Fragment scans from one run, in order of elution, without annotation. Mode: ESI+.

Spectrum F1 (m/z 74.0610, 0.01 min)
55.0553 : 9% / 56.0506 : 20% / 57.0345 : 8% / 57.0584 : 2% / 57.0710 : 2% / 58.0299 : 3% / 58.4851 : 1% / 61.1439 : 1% / 61.6358 : 1% / 69.5104 : 1% / 72.0820 : 14% / 74.0611 : 100%

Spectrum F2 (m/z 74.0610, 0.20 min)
55.0553 : 10% / 56.0506 : 15% / 57.0346 : 3% / 57.0460 : 2% / 57.0584 : 3% / 57.0711 : 2% / 58.0298 : 2% / 63.9798 : 2% / 72.0818 : 11% / 74.0610 : 100%

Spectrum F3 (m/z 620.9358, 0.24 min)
79.0748 : 2% / 97.0292 : 13% / 136.0626 : 100% / 137.0663 : 3% / 154.0593 : 3% / 164.0569 : 12% / 267.0816 : 3% / 382.9702 : 3% / 395.1535 : 3% / 407.8517 : 4% / 446.8818 : 5% / 502.7380 : 5% / 614.5046 : 3%

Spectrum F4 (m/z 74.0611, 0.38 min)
55.0553 : 8% / 56.0507 : 21% / 57.0346 : 5% / 57.0585 : 3% / 57.0709 : 3% / 58.0298 : 3% / 62.6129 : 2% / 72.0818 : 18% / 74.0611 : 100%

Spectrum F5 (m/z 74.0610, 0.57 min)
50.1984 : 1% / 55.0553 : 7% / 56.0505 : 12% / 57.0345 : 4% / 57.0584 : 4% / 57.0710 : 3% / 58.0298 : 2% / 59.0377 : 1% / 72.0817 : 16% / 74.0611 : 100%

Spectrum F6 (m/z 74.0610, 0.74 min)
54.9415 : 2% / 55.0553 : 11% / 56.0506 : 16% / 57.0346 : 7% / 57.0582 : 2% / 57.0709 : 4% / 58.0297 : 3% / 60.0806 : 2% / 60.6051 : 2% / 69.6762 : 2% / 72.0817 : 15% / 74.0610 : 100%

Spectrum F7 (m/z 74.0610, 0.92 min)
53.3774 : 1% / 55.0553 : 11% / 56.0505 : 15% / 57.0345 : 7% / 57.0710 : 2% / 58.0298 : 3% / 60.5854 : 1% / 72.0819 : 11% / 74.0611 : 100%

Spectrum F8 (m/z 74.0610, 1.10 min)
54.0428 : 1% / 55.0553 : 11% / 55.8540 : 1% / 56.0506 : 13% / 57.0346 : 1% / 57.0459 : 2% / 57.0585 : 1% / 57.0711 : 2% / 58.0298 : 3% / 64.5289 : 2% / 72.0818 : 100% / 74.0611 : 100%

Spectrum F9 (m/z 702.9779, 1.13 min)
79.0086 : 7% / 92.0441 : 10% / 200.9332 : 8% / 265.0087 : 32% / 344.9749 : 100% / 362.9875 : 61% / 502.7269 : 8% / 502.7947 : 9%

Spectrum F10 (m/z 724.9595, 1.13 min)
62.0830 : 5% / 67.1003 : 5% / 68.0717 : 4% / 246.9983 : 7% / 258.0244 : 5% / 265.0081 : 24% / 286.9910 : 9% / 344.9761 : 100% / 348.9474 : 7% / 362.9863 : 64% / 366.9554 : 11% / 391.3519 : 5% / 430.4322 : 6% / 502.7481 : 9%

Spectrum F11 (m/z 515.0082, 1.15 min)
104.9931 : 74% / 105.9963 : 2% / 186.9962 : 100% / 187.9998 : 4% / 268.9161 : 3% / 268.9993 : 16% / 270.0027 : 1% / 288.8611 : 2%

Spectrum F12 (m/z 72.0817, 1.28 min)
55.0551 : 1% / 56.0506 : 41% / 57.0346 : 17% / 72.0818 : 100%

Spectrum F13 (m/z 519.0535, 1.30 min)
96.9226 : 3% / 104.9928 : 4% / 135.0034 : 3% / 186.9965 : 3% / 191.0411 : 100% / 191.0772 : 2% / 192.0445 : 5% / 207.0152 : 2% / 213.0234 : 13% / 214.0072 : 1% / 231.0333 : 6% / 295.0262 : 16%

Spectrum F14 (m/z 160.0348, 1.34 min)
60.0818 : 4% / 62.9827 : 1% / 98.9762 : 1% / 101.0091 : 20% / 101.0605 : 2% / 102.0100 : 3% / 119.0195 : 94% / 120.0203 : 7% / 134.9968 : 1% / 137.0302 : 22% / 138.0311 : 1% / 142.0355 : 4% / 160.0349 : 100%

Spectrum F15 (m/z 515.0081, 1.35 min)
92.0448 : 1% / 104.9931 : 78% / 112.0158 : 1% / 113.1500 : 2% / 132.8350 : 1% / 186.9962 : 100% / 187.9732 : 2% / 187.9988 : 2% / 191.0409 : 5% / 200.0419 : 2% / 207.0148 : 3% / 219.0819 : 1% / 256.0038 : 1% / 268.9991 : 20% / 269.9765 : 2% / 289.0054 : 5% / 291.0068 : 2% / 343.1022 : 1% / 346.0463 : 2% / 368.0274 : 5% / 370.8608 : 1% / 374.0378 : 15% / 380.0309 : 2% / 392.0345 : 6% / 396.0103 : 5% / 414.0183 : 27% / 415.0169 : 2% / 434.0483 : 1%

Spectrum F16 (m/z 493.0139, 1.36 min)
82.9459 : 1% / 104.9930 : 100% / 105.9962 : 2% / 164.0296 : 4% / 186.9962 : 17% / 191.0414 : 6% / 200.0406 : 1% / 220.0068 : 1% / 246.9780 : 1% / 247.0045 : 71% / 247.9809 : 3% / 248.0064 : 11% / 249.0016 : 6% / 329.0058 : 4% / 346.0459 : 3% / 351.0511 : 1% / 374.0316 : 5% / 388.0444 : 1% / 392.0320 : 7% / 393.0369 : 1% / 406.0576 : 4% / 434.0412 : 1% / 452.0461 : 1%

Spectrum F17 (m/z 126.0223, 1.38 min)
82.9989 : 1% / 101.0091 : 25% / 102.0099 : 8% / 103.0067 : 16% / 119.0195 : 100% / 120.0203 : 40% / 121.0170 : 61% / 126.0227 : 3%

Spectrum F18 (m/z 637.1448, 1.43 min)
52.9708 : 1% / 76.0226 : 7% / 92.0396 : 2% / 92.0445 : 4% / 162.0222 : 9% / 179.0499 : 13% / 201.0313 : 4% / 215.0491 : 4% / 227.0342 : 3% / 233.0582 : 4% / 245.0444 : 8% / 246.0458 : 3% / 266.0628 : 3% / 269.0622 : 2% / 273.0393 : 3% / 290.0799 : 8% / 291.0517 : 2% / 308.0909 : 7% / 312.0505 : 18% / 313.0497 : 11% / 314.0483 : 10% / 330.0630 : 92% / 331.0627 : 41% / 332.0589 : 39% / 333.0606 : 7% / 348.0720 : 100% / 349.0735 : 52% / 350.0697 : 50% / 351.0696 : 4% / 366.0815 : 3% / 368.0819 : 2% / 444.8735 : 2% / 502.6609 : 2%

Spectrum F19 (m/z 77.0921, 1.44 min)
56.9658 : 1% / 57.0530 : 3% / 58.0653 : 1% / 58.9961 : 12% / 59.0688 : 100% / 60.0576 : 4% / 61.0655 : 20% / 77.0922 : 51%

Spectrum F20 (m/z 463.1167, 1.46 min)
92.0451 : 4% / 173.0061 : 2% / 191.0163 : 2% / 193.1016 : 1% / 201.0186 : 1% / 235.0065 : 12% / 253.0175 : 2% / 268.0603 : 2% / 271.0069 : 2% / 289.0167 : 6% / 301.0175 : 2% / 302.0487 : 8% / 305.7517 : 1% / 312.0502 : 7% / 320.0592 : 5% / 328.0287 : 8% / 329.0116 : 2% / 330.0610 : 5% / 346.0388 : 100% / 346.0745 : 3% / 347.0421 : 12% / 364.0495 : 24% / 365.0522 : 1%

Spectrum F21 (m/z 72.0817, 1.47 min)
53.0397 : 5% / 55.0553 : 33% / 56.0506 : 5% / 57.0584 : 26% / 58.0618 : 1% / 72.0818 : 100%

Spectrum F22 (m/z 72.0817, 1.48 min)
53.0396 : 3% / 55.0554 : 63% / 56.0506 : 11% / 56.0587 : 8% / 57.0584 : 32% / 58.0618 : 3% / 72.0818 : 100%

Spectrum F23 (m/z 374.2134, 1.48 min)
56.9269 : 1% / 72.0817 : 2% / 91.0581 : 2% / 92.0443 : 4% / 92.9911 : 1% / 118.0875 : 1% / 229.1404 : 2% / 231.0185 : 2% / 257.1348 : 23% / 263.0439 : 6% / 275.1459 : 100% / 275.1768 : 3% / 276.1487 : 15% / 277.1444 : 8% / 293.1570 : 3% / 300.7311 : 1% / 345.0861 : 1%

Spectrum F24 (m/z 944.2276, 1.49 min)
92.0414 : 4% / 136.1254 : 3% / 179.0487 : 5% / 180.0946 : 3% / 194.9861 : 4% / 209.7985 : 3% / 253.8415 : 3% / 290.0814 : 6% / 308.0917 : 6% / 312.0485 : 5% / 330.0617 : 53% / 331.0625 : 17% / 332.0581 : 4% / 348.0720 : 100% / 349.0743 : 27% / 366.0829 : 6% / 551.7988 : 4% / 606.3073 : 4% / 619.1317 : 3% / 711.2913 : 4%

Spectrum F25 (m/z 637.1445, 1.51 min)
77.1004 : 3% / 92.0427 : 8% / 109.8512 : 3% / 125.9792 : 4% / 162.0223 : 6% / 179.0482 : 14% / 182.1412 : 4% / 247.0412 : 6% / 273.0400 : 5% / 284.0761 : 4% / 286.0708 : 5% / 290.0825 : 5% / 290.8288 : 4% / 291.0839 : 4% / 312.0510 : 4% / 313.0496 : 4% / 314.0496 : 20% / 314.8727 : 4% / 330.0634 : 42% / 331.0634 : 37% / 332.0580 : 80% / 332.8839 : 6% / 333.0607 : 8% / 348.0724 : 46% / 349.0735 : 49% / 350.0700 : 100% / 351.0715 : 17% / 449.8138 : 4% / 460.3313 : 4% / 590.3273 : 4%

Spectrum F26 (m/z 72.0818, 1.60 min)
53.0396 : 2% / 55.0554 : 40% / 56.0506 : 15% / 56.0586 : 5% / 57.0346 : 4% / 57.0584 : 17% / 58.0618 : 1% / 58.9961 : 1% / 72.0818 : 100%

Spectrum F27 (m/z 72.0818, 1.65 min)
53.0397 : 3% / 55.0554 : 30% / 56.0507 : 4% / 56.0586 : 1% / 57.0584 : 15% / 70.0663 : 3% / 72.0818 : 100%

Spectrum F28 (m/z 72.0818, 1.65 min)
53.0397 : 2% / 55.0554 : 45% / 56.0506 : 22% / 57.0346 : 6% / 57.0585 : 20% / 72.0818 : 100%

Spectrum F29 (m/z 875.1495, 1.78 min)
86.0291 : 3% / 92.0429 : 4% / 97.0292 : 7% / 136.0625 : 100% / 186.8392 : 3% / 232.0838 : 25% / 326.6667 : 3% / 326.7197 : 4% / 348.0701 : 20% / 428.0375 : 90% / 429.0389 : 6% / 491.8414 : 4% / 568.9131 : 4% / 676.6043 : 3% / 859.2484 : 4%

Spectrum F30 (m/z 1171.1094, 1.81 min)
92.0439 : 6% / 97.0294 : 6% / 103.0371 : 2% / 136.0626 : 100% / 137.0659 : 4% / 145.0318 : 3% / 232.0839 : 21% / 331.3630 : 3% / 348.0692 : 21% / 384.1604 : 3% / 428.0380 : 88% / 429.0415 : 7% / 444.0895 : 3%

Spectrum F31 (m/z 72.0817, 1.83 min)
53.0396 : 3% / 55.0189 : 1% / 55.0554 : 46% / 56.0506 : 6% / 57.0584 : 19% / 59.5221 : 1% / 70.0662 : 5% / 72.0818 : 100%

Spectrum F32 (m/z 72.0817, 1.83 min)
55.0553 : 57% / 56.0506 : 38% / 57.0346 : 11% / 57.0584 : 22% / 58.0298 : 2% / 58.0618 : 2% / 60.3433 : 2% / 72.0818 : 100%

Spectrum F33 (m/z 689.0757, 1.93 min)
92.0420 : 3% / 97.0291 : 9% / 136.0625 : 100% / 137.0665 : 2% / 188.0439 : 2% / 325.7721 : 2% / 348.0701 : 9% / 410.0276 : 22% / 428.0375 : 15% / 456.4519 : 2% / 607.6650 : 2% / 673.9283 : 2%

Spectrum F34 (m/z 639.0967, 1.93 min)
54.0808 : 2% / 92.0419 : 4% / 97.0291 : 4% / 105.9691 : 2% / 125.9162 : 2% / 136.0625 : 100% / 164.1735 : 2% / 192.0831 : 2% / 237.7660 : 2% / 348.0716 : 5% / 410.0264 : 23% / 428.0364 : 10% / 431.7424 : 2%

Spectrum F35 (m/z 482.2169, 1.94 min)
92.0437 : 4% / 112.0511 : 10% / 220.0288 : 5% / 238.0395 : 56% / 239.0430 : 4% / 256.0502 : 40% / 301.1430 : 3% / 319.1572 : 4% / 333.1146 : 4% / 351.0799 : 3% / 351.1239 : 100% / 351.1656 : 3% / 352.1265 : 14%

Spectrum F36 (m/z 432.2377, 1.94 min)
55.0064 : 3% / 84.9072 : 3% / 92.0447 : 5% / 160.0639 : 3% / 206.0708 : 25% / 224.0808 : 16% / 301.1442 : 37% / 319.1183 : 4% / 319.1552 : 100% / 320.1581 : 12% / 337.1663 : 7%

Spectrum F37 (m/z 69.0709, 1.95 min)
51.9837 : 3% / 53.0033 : 100% / 53.0396 : 6% / 54.0111 : 12% / 55.0189 : 14% / 56.9658 : 4% / 59.0855 : 3% / 60.0246 : 3% / 67.0552 : 19% / 69.0709 : 36%

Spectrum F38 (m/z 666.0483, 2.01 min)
81.0343 : 3% / 92.0447 : 1% / 97.0293 : 20% / 123.0560 : 2% / 136.0624 : 100% / 137.0671 : 10% / 165.0551 : 8% / 182.0820 : 5% / 232.0836 : 10% / 233.0863 : 1% / 348.0714 : 19% / 349.0746 : 5% / 428.0373 : 21% / 429.0422 : 7% / 430.0419 : 1%

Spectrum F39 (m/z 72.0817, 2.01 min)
53.0396 : 2% / 55.0190 : 1% / 55.0553 : 65% / 56.0506 : 5% / 56.0586 : 1% / 57.0584 : 22% / 64.2839 : 1% / 70.0662 : 8% / 72.0818 : 100%

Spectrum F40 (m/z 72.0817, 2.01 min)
52.1093 : 3% / 53.0399 : 3% / 55.0553 : 67% / 56.0506 : 51% / 57.0346 : 18% / 57.0584 : 32% / 57.0710 : 5% / 58.0298 : 4% / 65.7749 : 4% / 72.0819 : 100%

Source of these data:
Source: Homo sapiens
Instrument: Q Exactive
Material: cultured cells
Title: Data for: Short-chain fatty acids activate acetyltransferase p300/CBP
